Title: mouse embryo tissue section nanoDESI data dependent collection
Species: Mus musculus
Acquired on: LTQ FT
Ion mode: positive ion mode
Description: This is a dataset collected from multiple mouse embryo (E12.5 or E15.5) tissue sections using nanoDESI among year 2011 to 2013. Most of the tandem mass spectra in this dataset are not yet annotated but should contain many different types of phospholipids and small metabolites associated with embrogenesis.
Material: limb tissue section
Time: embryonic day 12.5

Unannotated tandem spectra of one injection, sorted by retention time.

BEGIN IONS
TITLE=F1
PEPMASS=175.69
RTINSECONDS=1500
63.0115 4
70.0351 8
107.9598 7
112.1177 6
113.1473 3
115.1459 5
116.0739 35
116.9397 3
119.1358 3
128.8603 65
130.0612 32
131.0060 70
133.0682 9
142.8473 5
147.1110 73
148.0194 7
157.0338 100
158.1326 76
159.1705 34
END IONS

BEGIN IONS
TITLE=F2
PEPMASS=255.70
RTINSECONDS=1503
95.0992 9
97.0180 7
111.0451 9
124.9850 30
127.0431 10
135.0578 6
137.0723 7
139.0737 16
140.9063 7
151.1580 7
153.0936 9
155.1764 5
164.9428 57
167.0287 7
169.0720 26
171.0680 4
179.0373 11
180.1796 5
181.0070 13
182.8251 39
187.0979 67
195.0780 28
197.1628 16
199.1682 8
209.0649 83
210.0316 6
211.0254 51
212.1357 8
213.1100 29
219.0694 20
223.0663 74
224.1458 6
225.0932 6
226.9948 29
237.0726 100
238.1068 26
END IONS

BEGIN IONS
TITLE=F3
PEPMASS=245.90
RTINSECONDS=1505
82.9869 7
84.9262 20
88.0379 7
106.1274 7
110.9381 11
127.0105 9
131.0041 7
135.1125 8
139.1113 8
141.0112 24
145.1162 11
157.0963 13
170.9394 28
173.0742 9
175.0205 6
177.0538 24
183.1429 8
186.0988 8
187.1394 44
189.1346 9
198.9437 35
201.0795 24
202.1864 10
207.0719 10
209.0741 21
210.0253 6
211.1088 7
213.1813 69
214.0837 12
215.1630 12
217.2013 16
218.2439 10
227.1062 100
228.2122 79
229.0226 19
230.9365 8
END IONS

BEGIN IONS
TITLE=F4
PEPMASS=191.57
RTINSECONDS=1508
59.0005 8
62.9228 4
95.0545 4
100.9992 8
105.0615 7
107.1273 11
113.0946 4
115.0063 7
119.0257 15
121.1240 12
122.9196 17
130.1331 6
131.1234 12
132.0624 5
133.1281 9
135.1533 34
144.9688 33
146.0982 14
148.0415 8
149.1449 20
150.1292 5
156.2003 4
158.9975 22
160.1069 5
162.9058 21
173.0318 100
173.9955 50
175.0887 16
181.9670 5
182.8604 3
END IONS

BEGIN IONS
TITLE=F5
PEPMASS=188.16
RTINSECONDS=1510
67.0051 4
68.9740 9
82.9563 4
99.0412 9
100.0964 5
105.0228 5
110.9479 60
124.1366 24
125.1261 14
126.1055 4
127.0727 11
128.1343 19
129.1470 7
130.0820 6
131.1180 21
132.0991 6
133.0585 5
133.9692 3
138.9797 6
140.9681 14
143.0278 56
144.0306 23
145.1177 16
146.1519 7
147.1798 4
151.1666 3
155.0496 100
156.1523 42
156.9907 31
159.0012 12
160.2098 5
161.1075 8
169.0678 24
170.0858 42
171.1115 93
172.1033 13
END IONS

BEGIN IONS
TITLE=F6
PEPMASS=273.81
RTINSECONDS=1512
88.0606 15
90.9568 8
102.1186 11
106.1282 11
110.9428 4
123.0911 5
143.0181 6
153.1204 4
159.0993 9
161.0931 5
169.0455 4
183.1170 5
187.1933 5
195.1576 4
196.8574 6
199.1588 4
201.0523 8
205.0179 23
205.9815 4
213.1379 9
214.1054 5
215.1524 14
227.1087 24
228.1579 9
229.2344 14
230.2746 7
237.0387 4
238.2633 5
241.0850 23
242.1359 6
242.9275 6
244.9470 8
255.1282 38
256.2659 100
257.2853 10
264.1474 4
END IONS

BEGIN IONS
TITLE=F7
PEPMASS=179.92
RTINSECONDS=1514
56.9582 16
69.0494 4
94.9838 5
97.0501 4
103.0623 4
105.1220 6
107.0764 7
109.1425 11
119.0565 12
121.0450 11
123.1213 100
133.0477 21
134.0637 5
135.0404 42
136.0528 7
137.1540 55
138.1168 8
139.0329 9
143.0714 5
147.1507 12
148.1626 11
151.0605 10
155.1263 3
161.0174 72
162.0577 40
163.0715 19
171.1346 6
END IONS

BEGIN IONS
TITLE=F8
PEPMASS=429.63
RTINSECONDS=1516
175.0990 7
213.2128 6
215.1174 7
271.2180 18
277.3246 8
283.2419 7
284.9750 6
287.1355 18
299.1184 11
301.0838 17
309.2978 17
315.2834 12
316.2588 11
317.3076 16
325.3567 10
339.0189 20
340.0619 12
341.1638 17
354.3518 14
355.3369 10
360.9848 27
369.1514 25
370.7220 7
371.3869 9
383.0879 49
384.1372 16
385.2162 28
387.3564 25
393.2262 28
397.3105 27
398.3173 16
400.9072 10
410.0903 11
410.9356 100
412.1589 25
413.0901 7
END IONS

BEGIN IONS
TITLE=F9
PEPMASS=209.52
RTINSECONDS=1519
68.9778 3
80.9448 5
83.0551 3
93.0038 9
95.0528 4
97.0059 3
109.0372 3
111.0212 22
113.0241 3
123.0617 6
125.0898 5
133.1000 4
135.1486 4
137.1571 5
141.1738 5
149.0992 24
151.0427 21
163.0718 28
164.9595 17
166.0434 7
166.9872 6
173.1081 13
177.1360 59
178.2305 8
181.0809 14
191.0222 100
192.0432 23
193.2321 5
194.2054 4
199.9673 6
END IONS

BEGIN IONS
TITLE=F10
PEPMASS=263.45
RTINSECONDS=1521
80.9979 6
91.0112 8
104.9150 5
121.0643 4
125.0147 4
135.0181 21
149.0241 5
151.0275 6
165.0836 19
173.1161 9
175.0724 6
189.1821 4
191.0118 7
191.9824 3
195.0448 15
203.2200 28
205.0971 24
206.0624 4
207.1557 5
217.1303 25
218.2369 6
219.1233 18
220.1060 6
221.1747 6
225.0394 3
226.9928 13
228.1741 3
231.1356 17
232.2224 6
233.1504 5
234.1918 5
235.0456 6
236.0562 4
245.0515 100
246.1636 34
254.2791 6
END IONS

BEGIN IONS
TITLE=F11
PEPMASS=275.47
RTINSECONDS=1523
88.1089 15
102.0972 13
106.0559 8
135.1680 7
142.9115 7
159.0949 3
163.0132 10
185.0063 6
187.1317 5
197.0654 3
198.8946 5
201.1741 6
203.0874 22
206.9642 26
213.1524 5
215.1733 9
217.2693 13
219.1676 4
229.1009 19
230.2207 5
231.1130 11
238.9773 5
243.0909 20
244.1435 4
247.1535 4
256.2635 100
257.1994 43
258.2109 13
266.0511 5
END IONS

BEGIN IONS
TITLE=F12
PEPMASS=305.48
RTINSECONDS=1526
91.0735 14
135.0555 9
142.9762 7
146.9972 6
171.0683 10
175.0826 7
177.0759 8
185.0093 6
191.1922 15
201.0400 8
205.1305 7
207.2231 11
214.1616 7
215.1719 9
219.0866 7
221.1862 16
231.1823 11
233.2652 11
235.1928 7
236.9666 69
243.1604 7
245.0949 29
247.0356 37
248.3021 6
259.2858 17
261.1848 42
262.1854 10
269.1475 10
272.2739 6
273.2879 26
274.3231 6
277.1938 8
286.3552 21
287.0962 100
288.1836 25
289.1718 10
END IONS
